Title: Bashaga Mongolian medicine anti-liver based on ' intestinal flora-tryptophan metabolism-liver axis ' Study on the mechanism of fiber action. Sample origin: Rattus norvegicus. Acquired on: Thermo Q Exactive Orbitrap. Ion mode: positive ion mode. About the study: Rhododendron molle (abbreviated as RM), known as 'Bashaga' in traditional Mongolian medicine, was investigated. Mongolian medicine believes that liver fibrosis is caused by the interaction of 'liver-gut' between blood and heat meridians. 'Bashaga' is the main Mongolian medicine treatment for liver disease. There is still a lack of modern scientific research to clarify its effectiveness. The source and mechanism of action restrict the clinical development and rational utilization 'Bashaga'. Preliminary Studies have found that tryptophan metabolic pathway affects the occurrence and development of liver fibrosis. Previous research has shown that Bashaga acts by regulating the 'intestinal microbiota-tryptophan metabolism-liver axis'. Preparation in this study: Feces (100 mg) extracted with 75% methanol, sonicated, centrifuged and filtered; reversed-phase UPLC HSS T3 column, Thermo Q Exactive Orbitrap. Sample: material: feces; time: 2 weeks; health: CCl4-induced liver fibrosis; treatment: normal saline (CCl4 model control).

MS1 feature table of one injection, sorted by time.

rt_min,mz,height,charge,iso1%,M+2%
1.46,201.0872,6.8e5,-,-,-
1.46,170.0814,6.1e5,-,-,-
1.46,143.0818,5.8e5,-,-,-
1.46,230.1138,5.5e5,-,-,-
1.46,131.1182,5.2e5,-,-,-
1.46,204.1233,5.2e5,-,-,-
1.46,522.2032,5.1e5,-,-,-
1.46,205.1186,5.0e5,-,-,-
1.46,188.1033,4.9e5,-,-,-
1.46,155.0340,4.8e5,-,-,-
1.46,241.1185,4.6e5,-,-,-
1.46,185.0923,4.6e5,-,-,-
1.46,202.1077,4.5e5,-,-,-
1.46,148.1430,4.3e5,-,-,-
1.46,112.0762,4.2e5,-,-,-
1.46,155.0816,4.1e5,-,-,-
1.46,274.1035,4.1e5,-,-,-
1.46,222.0875,4.0e5,-,-,-
1.46,282.1085,3.9e5,-,-,-
1.46,228.0982,3.6e5,-,-,-
1.46,186.0875,3.4e5,-,-,-
1.46,366.1397,3.4e5,-,-,-
1.46,216.0869,3.3e5,-,-,-
1.46,200.0922,3.3e5,-,-,-
1.46,259.1037,3.1e5,-,-,-
1.46,129.1026,3.1e5,-,-,-
1.46,217.0822,2.9e5,-,-,-
1.46,319.1506,2.8e5,-,-,-
1.46,125.0713,2.3e5,-,-,-
1.49,146.1542,1.5e6,-,-,-
1.49,231.1706,1.1e6,-,-,-
1.49,320.1453,9.1e5,-,-,-
1.49,184.0608,8.4e5,-,-,-
1.49,308.1270,7.9e5,-,-,-
1.49,272.1720,6.7e5,-,-,-
1.49,187.1079,6.5e5,-,-,-
1.49,280.1393,6.4e5,-,-,-
1.49,196.0720,5.1e5,-,-,-
1.49,322.0222,5.1e5,-,-,-
1.49,274.1875,5.0e5,-,-,-
1.49,330.1397,5.0e5,-,-,-
1.49,231.0978,5.0e5,-,-,-
1.49,172.0970,4.9e5,-,-,-
1.49,217.1186,4.3e5,-,-,-
1.49,271.1290,4.2e5,-,-,-
1.49,222.0545,4.2e5,-,-,-
1.49,201.1237,3.8e5,-,-,-
1.49,252.1707,3.7e5,-,-,-
1.49,174.0875,3.6e5,-,-,-
1.49,260.1241,3.5e5,-,-,-
1.49,258.1451,3.4e5,-,-,-
1.49,289.1400,3.0e5,-,-,-
1.49,245.1498,3.0e5,-,-,-
1.49,391.1844,2.9e5,-,-,-
1.49,262.1288,2.5e5,-,-,-
1.49,439.0536,2.4e5,-,-,-
1.49,113.0238,2.3e5,-,-,-
1.49,199.1808,2.2e5,-,-,-
1.49,158.0926,2.2e5,-,-,-
1.49,199.1080,2.2e5,-,-,-
1.49,126.0665,2.2e5,-,-,-
1.49,138.0915,1.3e5,-,-,-
1.53,559.0957,1.1e6,-,-,-
1.53,242.1024,4.3e5,-,-,-
1.53,244.0930,4.2e5,-,-,-
1.53,413.0379,3.5e5,-,-,-
1.53,353.2075,3.3e5,-,-,-
1.53,243.1343,3.1e5,-,-,-
1.53,365.2397,2.7e5,-,-,-
1.53,141.9527,2.6e5,-,-,-
1.53,159.1131,2.5e5,-,-,-
1.56,172.9774,1.6e6,-,-,-
1.56,173.9851,1.5e6,-,-,-
1.56,127.9797,9.3e5,-,-,-
1.56,104.9639,7.2e5,-,-,-
1.56,145.9901,5.6e5,-,-,-
1.56,125.9866,5.2e5,-,-,-
1.56,150.9691,4.3e5,-,-,-
1.56,437.1264,1.6e5,-,-,-
1.56,131.9509,1.3e5,-,-,-
1.56,170.9818,1.0e5,-,-,-
1.60,146.9616,7.1e5,-,-,-
1.60,176.9596,6.9e5,-,-,-
1.60,145.9546,5.8e5,-,-,-
1.60,149.9612,5.4e5,-,-,-
1.60,144.9824,3.8e5,-,-,-
1.60,162.9928,3.3e5,-,-,-
1.60,256.0817,3.0e5,-,-,-
1.60,144.9977,2.6e5,-,-,-
1.60,159.0134,2.6e5,-,-,-
1.60,182.0294,2.5e5,-,-,-
1.60,216.9670,2.5e5,-,-,-
1.60,143.9971,2.1e5,-,-,-
1.60,168.0137,1.9e5,-,-,-
1.60,142.9914,1.8e5,-,-,-
1.60,190.9878,1.6e5,-,-,-
1.60,105.0038,1.1e5,-,-,-
1.60,163.9769,1.1e5,-,-,-
1.64,229.1436,1.9e5,-,-,-
1.64,126.9558,1.8e5,-,-,-
1.64,211.9409,1.4e5,-,-,-
1.67,130.9821,2.1e5,-,-,-
1.67,277.1801,1.3e5,-,-,-
1.67,130.0171,1.1e5,-,-,-
1.67,132.9685,1.0e5,-,-,-
1.71,217.0685,3.0e5,-,-,-
1.71,121.0288,1.6e5,-,-,-
1.71,155.1068,1.2e5,-,-,-
1.74,163.0392,1.4e5,-,-,-
1.74,159.9762,1.4e5,-,-,-
1.78,157.9741,1.4e6,-,-,-
1.78,264.8730,1.2e6,-,-,-
1.78,142.9593,1.0e6,1,18,-
1.78,136.9534,9.6e5,-,-,-
1.78,140.9619,8.1e5,-,-,-
1.78,184.9858,7.9e5,-,-,-
1.78,163.9652,6.9e5,-,-,-
1.78,287.8890,6.3e5,-,-,-
1.78,182.9621,5.3e5,-,-,-
1.78,160.9698,4.6e5,-,-,-
1.78,140.9960,4.6e5,-,-,-
1.78,162.9690,4.6e5,-,-,-
1.78,282.8837,4.1e5,-,-,-
1.78,246.8625,3.8e5,-,-,-
1.78,259.8945,3.8e5,-,-,-
1.78,100.9322,3.6e5,-,-,-
1.78,229.9748,3.4e5,-,-,-
1.78,158.9724,3.1e5,-,-,-
1.78,119.9513,2.9e5,-,-,-
1.78,114.9567,2.6e5,-,-,-
1.78,253.8807,2.3e5,-,-,-
1.78,163.9404,2.3e5,-,-,-
1.78,187.9643,2.1e5,-,-,-
1.78,248.9011,2.0e5,-,-,-
1.78,201.9722,1.8e5,-,-,-
1.78,176.9847,1.8e5,-,-,-
1.78,117.9802,1.7e5,-,-,-
1.78,295.8709,1.7e5,-,-,-
1.78,236.8782,1.7e5,-,-,-
1.78,142.9560,1.7e5,-,-,-
1.78,201.8650,1.5e5,-,-,-
1.78,146.9378,1.5e5,-,-,-
1.78,178.9752,1.4e5,-,-,-
1.78,164.9484,1.4e5,-,-,-
1.78,275.8891,1.4e5,-,-,-
1.78,116.9521,1.2e5,-,-,-
1.78,198.9782,1.1e5,-,-,-
1.78,279.8967,1.1e5,-,-,-
1.78,304.8918,1.1e5,-,-,-
1.78,318.9079,1.1e5,-,-,-
1.78,220.8841,1.0e5,-,-,-
1.78,274.9015,1.0e5,-,-,-
1.78,167.9670,1.0e5,-,-,-
1.78,296.0145,1.0e5,-,-,-
1.78,211.9313,1.0e5,-,-,-
1.78,147.9521,1.0e5,-,-,-
1.81,107.9509,7.1e5,-,-,-
1.81,125.9614,3.9e5,1,15,-
1.81,160.9644,2.5e5,-,-,-
1.81,159.9624,2.0e5,-,-,-
1.81,281.8757,1.5e5,-,-,-
1.81,113.9600,1.4e5,-,-,-
1.81,153.9981,1.3e5,-,-,-
1.81,132.9697,1.3e5,-,-,-
1.81,259.1042,1.3e5,-,-,-
1.81,235.9600,1.2e5,-,-,-
1.81,159.9461,1.2e5,-,-,-
1.81,254.1136,1.1e5,-,-,-
1.81,135.0807,1.0e5,-,-,-
1.88,219.0977,3.3e5,-,-,-
1.88,136.0618,2.5e5,-,-,-
1.88,161.0963,1.5e5,-,-,-
1.88,121.0652,1.1e5,-,-,-
1.88,157.1226,1.0e5,-,-,-
1.92,123.0556,1.6e6,-,-,-
1.92,128.0709,8.5e5,-,-,-
1.92,224.1396,4.5e5,-,-,-
1.92,172.1082,3.0e5,-,-,-
1.92,188.1032,2.8e5,-,-,-
1.92,219.1746,1.5e5,-,-,-
1.92,141.0912,1.2e5,-,-,-
1.92,153.0912,1.2e5,-,-,-
1.96,162.0762,1.1e6,-,-,-
1.96,135.9456,7.2e5,-,-,-
1.96,116.9666,2.8e5,-,-,-
1.96,130.0977,2.8e5,-,-,-
1.96,166.0501,2.6e5,-,-,-
1.96,153.9561,2.5e5,-,-,-
1.96,179.9717,2.5e5,-,-,-
1.96,113.0602,1.6e5,-,-,-
1.96,212.1128,1.6e5,-,-,-
1.96,129.0661,1.4e5,-,-,-
1.96,352.1242,1.2e5,-,-,-
1.99,204.0440,5.8e5,-,-,-
1.99,271.2633,2.8e5,-,-,-
1.99,246.0611,2.4e5,-,-,-
1.99,262.9850,1.6e5,-,-,-
1.99,109.1017,1.5e5,-,-,-
1.99,170.0966,1.2e5,-,-,-
1.99,164.0708,1.2e5,-,-,-
1.99,335.1448,1.2e5,-,-,-
1.99,361.0781,1.1e5,-,-,-
2.03,137.0591,1.6e6,-,-,-
2.03,219.1341,1.6e6,-,-,-
2.03,231.1705,1.6e6,-,-,-
2.03,189.1236,1.4e6,-,-,-
2.03,144.1021,1.3e6,-,-,-
2.03,279.0164,1.3e6,-,-,-
2.03,112.0510,1.1e6,-,-,-
2.03,152.0708,1.1e6,-,-,-
2.03,154.0865,1.0e6,-,-,-
2.03,230.1137,9.2e5,-,-,-
2.03,217.1298,9.2e5,-,-,-
2.03,203.1028,8.4e5,-,-,-
2.03,256.0817,8.4e5,-,-,-
2.03,220.1181,8.2e5,-,-,-
2.03,190.1076,7.9e5,-,-,-
2.03,176.0920,7.2e5,-,-,-
2.03,216.2073,7.0e5,-,-,-
2.03,246.1450,6.6e5,-,-,-
2.03,258.1087,6.6e5,-,-,-
2.03,233.1133,5.9e5,-,-,-
2.03,217.1549,5.8e5,-,-,-
2.03,170.0814,5.7e5,-,-,-
2.03,157.0974,5.6e5,-,-,-
2.03,280.1394,5.4e5,-,-,-
2.03,244.0929,4.9e5,-,-,-
2.03,210.0764,4.8e5,-,-,-
2.03,173.0924,4.7e5,-,-,-
2.03,266.1599,4.6e5,-,-,-
2.03,308.1275,4.6e5,-,-,-
2.03,159.1131,4.5e5,-,-,-
2.03,146.0926,4.4e5,-,-,-
2.03,320.1453,4.3e5,-,-,-
2.03,305.1344,4.2e5,-,-,-
2.03,169.9901,3.9e5,-,-,-
2.03,182.0815,3.9e5,-,-,-
2.03,201.1236,3.8e5,-,-,-
2.03,199.1192,3.7e5,-,-,-
2.03,154.0977,3.4e5,-,-,-
2.03,203.1141,3.4e5,-,-,-
2.03,234.1338,3.2e5,-,-,-
2.03,239.1389,3.2e5,-,-,-
2.03,247.1293,2.9e5,-,-,-
2.03,254.1249,2.9e5,-,-,-
2.03,180.0770,2.7e5,-,-,-
2.03,128.0821,2.7e5,-,-,-
2.03,273.1447,2.7e5,-,-,-
2.03,201.0873,2.6e5,-,-,-
2.03,260.1606,2.6e5,-,-,-
2.03,204.0770,2.5e5,-,-,-
2.03,241.9747,2.5e5,-,-,-
2.03,202.1076,2.4e5,-,-,-
2.03,224.1145,2.4e5,-,-,-
2.03,301.1508,2.3e5,-,-,-
2.03,241.1185,2.3e5,-,-,-
2.03,248.1494,2.3e5,-,-,-
2.03,275.1238,2.3e5,-,-,-
2.03,229.1185,2.2e5,-,-,-
2.03,227.1392,2.1e5,-,-,-
2.03,153.1024,2.0e5,-,-,-
2.03,259.1290,2.0e5,-,-,-
2.03,336.1654,2.0e5,-,-,-
2.03,132.1134,1.9e5,-,-,-
2.03,274.1875,1.9e5,-,-,-
2.03,333.1660,1.8e5,-,-,-
2.03,257.1246,1.7e5,-,-,-
2.03,199.0715,1.7e5,-,-,-
2.03,308.9000,1.6e5,-,-,-
2.03,274.1400,1.6e5,-,-,-
2.03,203.9720,1.6e5,-,-,-
2.03,115.0757,1.6e5,-,-,-
2.03,319.1138,1.6e5,-,-,-
2.03,272.1243,1.5e5,-,-,-
2.03,250.1287,1.5e5,-,-,-
2.03,181.0973,1.4e5,-,-,-
2.03,273.1081,1.4e5,-,-,-
2.03,263.1242,1.3e5,-,-,-
2.03,201.0736,1.3e5,-,-,-
2.03,129.1025,1.3e5,-,-,-
2.03,259.9855,1.2e5,-,-,-
2.03,246.0976,1.2e5,-,-,-
2.03,229.0822,1.2e5,-,-,-
2.03,169.0498,1.1e5,-,-,-
2.03,283.1491,1.1e5,-,-,-
2.03,263.1604,1.1e5,-,-,-
2.03,260.1496,1.1e5,-,-,-
2.06,290.1348,1.7e6,-,-,-
2.06,184.9647,1.1e6,-,-,-
2.06,158.1178,1.0e6,-,-,-
2.06,225.9912,1.0e6,-,-,-
2.06,230.9701,9.8e5,-,-,-
2.06,204.1233,9.7e5,-,-,-
2.06,174.1127,9.5e5,-,-,-
2.06,202.9752,8.5e5,-,-,-
2.06,307.1502,7.4e5,-,-,-
2.06,154.0501,7.0e5,-,-,-
2.06,209.0559,6.6e5,-,-,-
2.06,245.0770,6.5e5,-,-,-
2.06,288.1444,5.2e5,-,-,-
2.06,285.1083,4.9e5,-,-,-
2.06,222.0876,4.7e5,-,-,-
2.06,218.1388,4.6e5,-,-,-
2.06,241.1296,4.5e5,-,-,-
2.06,231.1340,4.2e5,-,-,-
2.06,289.1395,3.9e5,-,-,-
2.06,156.1022,3.2e5,-,-,-
2.06,291.1552,2.9e5,-,-,-
2.06,115.0507,2.8e5,-,-,-
2.06,285.1446,2.7e5,-,-,-
2.06,215.1028,2.7e5,-,-,-
2.06,196.0607,2.6e5,-,-,-
2.06,292.1503,2.4e5,-,-,-
2.06,195.1131,2.2e5,-,-,-
2.06,306.1543,2.2e5,-,-,-
2.06,211.1079,2.0e5,-,-,-
2.06,192.1232,2.0e5,-,-,-
2.06,221.1287,2.0e5,-,-,-
2.06,361.1717,2.0e5,-,-,-
2.06,104.0711,2.0e5,-,-,-
2.06,285.1558,1.9e5,-,-,-
2.06,261.1446,1.8e5,-,-,-
2.06,331.9160,1.7e5,-,-,-
2.06,155.0340,1.7e5,-,-,-
2.06,214.1076,1.7e5,-,-,-
2.06,187.0024,1.5e5,-,-,-
2.06,222.0975,1.5e5,-,-,-
2.06,128.9714,1.5e5,-,-,-
2.06,271.1289,1.3e5,-,-,-
2.06,302.1349,1.3e5,-,-,-
2.06,303.1665,1.3e5,-,-,-
2.06,325.1133,1.3e5,-,-,-
2.06,215.1392,1.3e5,-,-,-
2.06,125.0713,1.3e5,-,-,-
2.06,153.0660,1.2e5,-,-,-
2.06,184.0971,1.2e5,-,-,-
2.06,155.1180,1.1e5,-,-,-
2.06,202.0712,1.1e5,-,-,-
2.06,437.1270,1.1e5,-,-,-
2.10,283.1402,4.1e5,-,-,-
2.10,125.0428,3.9e5,-,-,-
2.10,115.9645,3.0e5,-,-,-
2.10,229.9623,3.0e5,-,-,-
2.10,139.9823,2.7e5,-,-,-
2.10,348.0706,2.5e5,-,-,-
2.10,253.9860,1.9e5,-,-,-
2.10,164.0343,1.3e5,-,-,-
2.10,202.1189,1.1e5,-,-,-
2.10,274.1286,9.9e4,-,-,-
2.14,104.0534,1.0e6,-,-,-
2.14,154.0613,8.7e5,-,-,-
2.14,353.2073,3.4e5,-,-,-
2.14,249.1445,1.6e5,-,-,-
2.14,162.0551,1.0e5,-,-,-
2.17,277.1396,1.3e6,1,11,-
2.17,244.9858,7.0e5,-,-,-
2.17,145.0609,6.8e5,-,-,-
2.17,168.1134,6.2e5,-,-,-
2.17,127.0505,4.8e5,-,-,-
2.17,210.0876,2.6e5,-,-,-
2.17,134.0450,2.3e5,-,-,-
2.17,125.0367,2.3e5,-,-,-
2.17,176.0556,2.1e5,-,-,-
2.17,158.0449,1.9e5,-,-,-
2.17,296.1445,1.3e5,-,-,-
2.17,167.4630,1.2e5,-,-,-
2.21,274.1035,1.9e6,-,-,-
2.21,150.0554,1.1e6,-,-,-
2.21,121.0401,8.8e5,-,-,-
2.21,206.1389,4.6e5,-,-,-
2.21,228.0981,3.5e5,-,-,-
2.21,190.1188,2.3e5,-,-,-
2.21,109.0765,2.2e5,-,-,-
2.21,337.1597,1.8e5,-,-,-
2.21,324.2170,1.7e5,-,-,-
2.21,217.1662,1.3e5,-,-,-
2.21,304.0115,1.2e5,-,-,-
2.21,481.2034,1.1e5,-,-,-
2.21,277.1799,1.1e5,-,-,-
2.24,171.1494,1.7e6,1,9,-
2.24,280.1756,6.9e5,-,-,-
2.24,128.1073,6.3e5,-,-,-
2.24,137.9644,4.8e5,-,-,-
2.24,118.1231,3.3e5,-,-,-
2.24,171.0766,2.9e5,-,-,-
2.24,102.0919,2.6e5,-,-,-
2.24,202.9513,2.4e5,-,-,-
2.24,149.9612,2.2e5,-,-,-
2.24,314.1097,2.1e5,-,-,-
2.24,203.9592,2.1e5,-,-,-
2.24,177.9565,1.8e5,-,-,-
2.24,275.8891,1.8e5,-,-,-
2.24,185.9486,1.6e5,-,-,-
2.24,156.9663,1.6e5,-,-,-
2.24,135.0442,1.5e5,-,-,-
2.24,252.1807,1.4e5,-,-,-
2.24,178.1077,1.1e5,-,-,-
2.28,130.9667,1.9e6,-,-,-
2.28,155.9747,1.9e6,-,-,-
2.28,148.9772,1.5e6,-,-,-
